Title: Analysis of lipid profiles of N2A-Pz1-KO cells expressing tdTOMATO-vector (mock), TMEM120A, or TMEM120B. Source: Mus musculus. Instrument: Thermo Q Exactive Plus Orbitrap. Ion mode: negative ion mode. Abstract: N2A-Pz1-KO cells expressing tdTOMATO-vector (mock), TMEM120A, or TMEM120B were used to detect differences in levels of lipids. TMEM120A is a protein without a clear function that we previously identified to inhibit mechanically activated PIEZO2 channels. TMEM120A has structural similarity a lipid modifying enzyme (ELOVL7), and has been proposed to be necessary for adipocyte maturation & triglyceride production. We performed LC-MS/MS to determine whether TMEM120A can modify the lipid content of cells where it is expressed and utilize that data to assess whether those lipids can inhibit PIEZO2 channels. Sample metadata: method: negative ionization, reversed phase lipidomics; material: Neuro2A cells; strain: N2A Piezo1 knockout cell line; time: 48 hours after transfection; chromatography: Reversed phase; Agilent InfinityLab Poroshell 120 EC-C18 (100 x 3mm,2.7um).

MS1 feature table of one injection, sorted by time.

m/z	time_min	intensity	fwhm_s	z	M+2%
1602.1635	13.65	4.6e5	6	1	-
952.2672	13.65	4.2e5	7	1	29
953.2935	13.65	2.6e5	7	-	-
1571.1970	13.65	2.3e5	6	-	-
651.9486	13.65	2.0e5	7	-	-
1564.1491	13.65	1.5e5	10	1	71
700.4827	13.65	1.1e5	7	-	-
1524.0997	13.66	4.9e5	10	1	53
819.5556	13.66	4.8e5	6	-	-
1563.1744	13.66	2.9e5	6	-	-
1660.1755	13.66	2.4e5	6	1	88
511.4840	13.66	1.9e5	9	-	-
797.5511	13.66	1.8e5	7	-	-
1627.1648	13.66	1.6e5	5	-	-
982.6013	13.66	1.5e5	3	-	-
1549.1880	13.66	1.2e5	3	1	-
465.0086	13.66	1.2e5	13	-	-
1590.1637	13.66	1.1e5	4	-	-
609.9020	13.66	1.1e5	6	-	-
818.5605	13.68	6.7e5	10	1	-
1143.2549	13.68	6.6e5	12	2	-
537.5076	13.68	4.0e5	11	-	-
816.6324	13.68	3.8e5	7	-	-
1523.0407	13.68	2.0e5	5	-	-
1357.1034	13.68	1.7e5	3	-	-
1174.7658	13.69	6.4e5	16	-	-
960.6564	13.69	1.5e5	4	2	-
961.6660	13.71	5.5e5	8	-	-
776.5259	13.71	5.0e5	5	-	-
902.8569	13.71	3.5e5	7	1	-
396.3926	13.71	2.8e5	17	-	-
536.4946	13.71	2.8e5	7	-	-
204.6509	13.71	2.6e5	12	-	-
1302.0356	13.71	2.4e5	7	-	-
1501.1031	13.71	1.9e5	7	-	-
204.9018	13.71	1.5e5	8	-	-
702.5084	13.72	5.0e5	8	-	-
662.5594	13.72	3.1e5	11	-	-
817.8440	13.72	2.2e5	7	-	-
298.1562	13.72	1.9e5	7	-	-
661.5174	13.73	4.8e5	17	-	-
634.4090	13.73	4.6e5	8	-	-
650.4034	13.73	3.6e5	7	-	-
962.0276	13.73	3.6e5	11	-	-
411.3842	13.73	3.6e5	14	-	-
743.5326	13.73	3.2e5	5	-	-
1485.1106	13.73	3.0e5	8	-	-
698.5141	13.73	2.9e5	18	-	-
1638.2298	13.73	2.9e5	7	1	-
678.2633	13.73	2.9e5	6	-	-
821.7807	13.73	2.7e5	7	-	-
820.7773	13.73	2.6e5	8	-	-
1124.6397	13.73	2.1e5	3	-	-
579.3936	13.73	2.1e5	31	-	-
916.2880	13.73	1.7e5	6	-	-
391.3579	13.75	6.0e5	11	1	-
776.5547	13.75	5.8e5	7	-	-
758.2909	13.75	5.4e5	12	1	-
819.2611	13.75	3.8e5	11	-	-
1098.6249	13.75	3.8e5	4	-	-
204.8310	13.75	3.2e5	12	-	-
792.7474	13.75	2.9e5	7	-	-
313.1643	13.75	2.1e5	6	-	-
698.2698	13.76	6.1e5	11	-	-
1254.0370	13.76	5.9e5	7	1	-
677.5526	13.76	5.3e5	9	1	-
1016.5357	13.76	4.0e5	6	-	-
974.6731	13.76	3.9e5	4	-	-
796.5492	13.76	3.9e5	16	-	-
877.6189	13.76	3.6e5	16	-	-
738.2819	13.76	3.0e5	11	-	-
798.3035	13.76	2.9e5	12	-	-
297.2798	13.76	2.4e5	11	-	-
765.5864	13.76	2.3e5	26	-	-
904.6665	13.77	6.8e5	14	-	-
227.2016	13.77	5.0e5	26	-	-
1562.1718	13.77	4.4e5	16	-	-
778.2980	13.77	3.7e5	9	-	-
279.2328	13.77	3.6e5	11	-	-
313.2940	13.79	7.1e5	11	-	-
819.0564	13.79	6.7e5	15	1	-
818.2470	13.79	6.1e5	13	-	-
822.3208	13.79	5.4e5	14	-	-
661.5560	13.79	5.2e5	13	-	-
310.2750	13.79	4.2e5	15	-	-
687.5346	13.79	4.0e5	9	-	-
961.5250	13.79	3.9e5	12	-	-
962.1674	13.79	3.2e5	8	-	-
439.3788	13.79	2.0e5	7	-	-
623.5451	13.80	6.8e5	8	-	-
1015.5337	13.81	6.4e5	10	-	-
819.0492	13.81	6.0e5	14	1	-
703.5290	13.81	5.9e5	11	-	-
269.2484	13.81	5.6e5	15	-	-
340.2030	13.81	5.5e5	9	-	-
312.1718	13.81	5.1e5	28	-	-
798.5286	13.81	5.0e5	13	-	-
453.3947	13.81	4.9e5	9	-	-
729.5448	13.81	4.0e5	11	-	-
1500.0977	13.81	2.2e5	20	-	-
699.2726	13.81	2.0e5	11	-	-
905.6700	13.83	5.1e5	8	-	-
919.6300	13.83	4.7e5	6	-	-
1280.0537	13.83	3.6e5	5	-	-
1628.1774	13.83	2.9e5	12	1	-
961.0220	13.83	2.9e5	10	-	-
880.6316	13.83	2.6e5	19	-	-
581.3714	13.83	1.8e5	9	-	-
379.3578	13.84	7.1e5	9	1	-
820.5657	13.84	5.3e5	14	-	-
856.6099	13.84	5.2e5	17	1	-
1538.1729	13.84	4.0e5	6	1	-
770.5536	13.84	4.0e5	6	1	-
1550.1133	13.84	3.5e5	6	1	-
1510.1216	13.84	3.5e5	7	-	-
253.2173	13.84	3.4e5	14	-	-
597.4728	13.84	2.4e5	6	-	-
598.5425	13.85	6.7e5	11	1	-
473.3997	13.85	3.4e5	6	-	-
817.6164	13.85	3.3e5	9	-	-
241.2173	13.87	4.9e5	20	-	-
424.4238	13.87	4.2e5	16	-	-
818.3836	13.87	2.8e5	6	-	-
872.5458	13.87	2.7e5	7	-	-
847.5852	13.88	5.1e5	15	-	-
663.6291	13.88	3.8e5	11	-	-
840.6160	13.88	3.2e5	7	-	-
860.6033	13.90	4.1e5	11	-	-
781.5745	13.90	3.3e5	11	-	-
1462.1235	13.90	3.2e5	11	1	59
1576.1313	13.90	2.7e5	11	1	77
699.4791	13.90	1.6e5	11	-	-
824.5428	13.91	7.0e5	11	-	-
1487.1267	13.91	3.2e5	7	-	-
847.3464	13.91	3.0e5	8	-	-
1553.1336	13.92	6.5e5	8	-	-
742.5742	13.92	5.2e5	10	-	-
1524.1928	13.92	3.2e5	9	-	-
754.5557	13.92	2.3e5	6	-	-
758.5598	13.92	1.6e5	7	-	-
765.8647	13.92	1.5e5	7	-	-
1488.1379	13.94	6.8e5	7	1	-
610.5418	13.94	6.2e5	10	1	-
738.5447	13.94	5.4e5	11	1	-
337.2359	13.94	3.4e5	6	-	-
678.5364	13.94	3.4e5	9	-	-
832.3244	13.94	3.0e5	7	-	-
815.5655	13.94	2.9e5	15	-	-
1530.1428	13.94	2.5e5	25	-	-
837.5522	13.94	2.2e5	6	-	-
571.4972	13.94	2.2e5	11	-	-
623.4894	13.94	1.8e5	15	-	-
242.1761	13.95	5.9e5	9	-	-
866.6306	13.95	5.6e5	11	1	-
454.2961	13.95	2.9e5	9	-	-
1486.1223	13.95	2.5e5	10	-	-
874.5601	13.95	2.2e5	7	-	-
1537.1396	13.95	2.1e5	7	-	-
922.6426	13.95	2.0e5	12	-	-
861.6053	13.95	1.9e5	9	-	-
714.5451	13.96	6.1e5	10	1	-
488.3822	13.96	5.3e5	12	-	-
918.3653	13.96	4.2e5	11	-	-
229.5787	13.96	3.7e5	12	-	-
917.4173	13.96	2.9e5	11	1	-
825.5455	13.96	2.9e5	9	-	-
664.6323	13.96	1.9e5	7	-	-
269.2122	13.96	1.8e5	7	-	-
563.4679	13.96	1.7e5	4	-	-
923.2845	13.98	6.2e5	12	-	-
905.2924	13.98	4.7e5	9	-	-
529.4469	13.98	4.5e5	7	-	-
1538.1498	13.98	4.3e5	7	-	-
1525.1975	13.98	3.4e5	9	-	-
467.4103	13.98	2.2e5	16	-	-
894.3057	13.98	2.1e5	6	-	-
755.5600	13.98	1.8e5	7	-	-
1142.5543	13.99	6.0e5	11	1	-
816.6141	13.99	5.2e5	9	-	-
807.5897	13.99	5.0e5	11	1	-
1567.2051	13.99	5.0e5	9	-	-
919.2597	13.99	4.9e5	12	-	-
1616.2145	13.99	4.0e5	5	1	-
1576.2223	13.99	2.9e5	7	1	-
257.2397	13.99	2.8e5	29	-	-
279.2329	13.99	2.5e5	10	-	-
879.6342	13.99	2.5e5	8	-	-
902.6134	13.99	2.4e5	15	-	-
1515.1542	13.99	2.4e5	10	-	-
764.5626	13.99	2.3e5	11	-	-
213.1860	13.99	2.2e5	29	-	-
326.1874	14.00	5.1e5	23	-	-
1090.2615	14.00	2.6e5	10	-	-
888.6238	14.00	2.3e5	13	-	-
509.4572	14.00	2.2e5	11	-	-
773.5356	14.00	1.9e5	7	-	-
569.5262	14.00	1.6e5	7	-	-
918.2427	14.02	4.9e5	13	-	-
781.5601	14.02	4.6e5	8	-	-
919.1948	14.02	3.2e5	8	-	-
